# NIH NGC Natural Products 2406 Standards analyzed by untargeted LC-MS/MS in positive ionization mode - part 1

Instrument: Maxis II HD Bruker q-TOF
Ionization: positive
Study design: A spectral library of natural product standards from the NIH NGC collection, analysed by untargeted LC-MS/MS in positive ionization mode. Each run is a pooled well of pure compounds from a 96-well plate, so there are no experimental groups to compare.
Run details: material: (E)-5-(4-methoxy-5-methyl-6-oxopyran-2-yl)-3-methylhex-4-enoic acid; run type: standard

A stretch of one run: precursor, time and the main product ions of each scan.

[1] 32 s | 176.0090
76.994 9
86.003 37
86.993 14
87.988 4
95.009 100
104.014 47
107.001 4
108.013 5
109.987 4
116.006 32
118.993 9
146.008 19

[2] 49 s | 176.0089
77.000 5
77.988 4
85.981 9
86.002 41
86.996 14
95.009 100
103.994 4
104.015 41
106.999 5
107.991 5
108.997 7
116.005 14
125.009 17
146.005 22

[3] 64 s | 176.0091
77.000 10
86.004 16
86.994 16
95.009 100
95.087 7
96.011 6
97.009 4
103.997 5
104.015 28
105.010 5
116.005 43
125.013 9
146.009 5

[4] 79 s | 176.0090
76.999 13
77.980 5
80.983 5
86.002 56
86.081 4
86.993 23
89.863 5
95.008 100
95.978 5
95.999 6
97.996 6
104.014 40
105.012 6
107.002 13
108.009 8
108.995 7
116.005 37
116.999 7
118.948 7
120.001 7
125.007 7
136.999 6
146.010 11

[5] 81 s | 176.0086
72.994 5
77.094 6
79.021 5
86.003 29
86.051 5
86.991 14
91.011 4
95.010 100
96.001 6
97.002 5
104.013 31
105.014 10
107.992 4
109.986 4
116.005 27
117.005 6
125.010 11
146.006 7

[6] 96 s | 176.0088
77.974 5
77.990 4
78.992 8
86.003 37
86.994 9
95.009 100
96.002 7
104.014 17
109.990 9
116.006 16
125.009 18
146.007 7

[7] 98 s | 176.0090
76.998 12
77.989 19
86.004 29
86.991 10
88.000 4
95.009 100
96.009 12
97.004 7
104.015 20
107.004 6
116.006 9
125.010 14
146.013 5

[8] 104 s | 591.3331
84.081 11
86.097 6
88.075 26
100.038 8
102.092 13
123.093 5
140.073 12
153.077 4
154.085 10
165.102 5
170.078 14
183.117 5
187.109 93
188.094 17
201.124 29
202.103 5
202.130 9
219.132 6
287.125 7
301.142 7
305.224 6
373.204 15
387.226 44
388.227 10
391.219 30
405.229 27
491.319 9
591.339 100

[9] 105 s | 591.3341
70.063 5
84.080 13
88.075 42
100.038 12
102.092 9
112.038 8
128.039 5
140.071 9
154.085 16
169.097 10
170.082 10
187.108 67
188.094 6
201.125 22
219.137 9
287.121 8
301.141 5
373.210 27
374.205 4
387.228 21
388.228 4
391.216 9
405.190 6
405.237 47
406.238 8
487.246 5
491.322 7
591.335 100

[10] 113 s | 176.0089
73.907 5
76.997 16
77.989 6
86.003 61
88.001 4
95.008 100
96.002 18
97.993 6
104.014 20
107.001 5
109.025 4
109.977 9
116.006 26
117.004 5
125.014 15
126.010 4
146.009 30
148.114 5

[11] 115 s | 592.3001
84.080 4
187.109 8
243.068 11
257.081 11
306.140 100
307.147 5
387.221 6
573.325 23
574.335 6

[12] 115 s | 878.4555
70.062 6
169.096 5
187.105 11
201.126 7
225.059 4
239.069 5
243.067 10
257.080 17
305.151 7
306.142 100
307.142 8
373.216 5
387.228 8
573.328 54
574.330 15
592.296 33
592.802 14
611.274 68
612.275 24
613.271 5
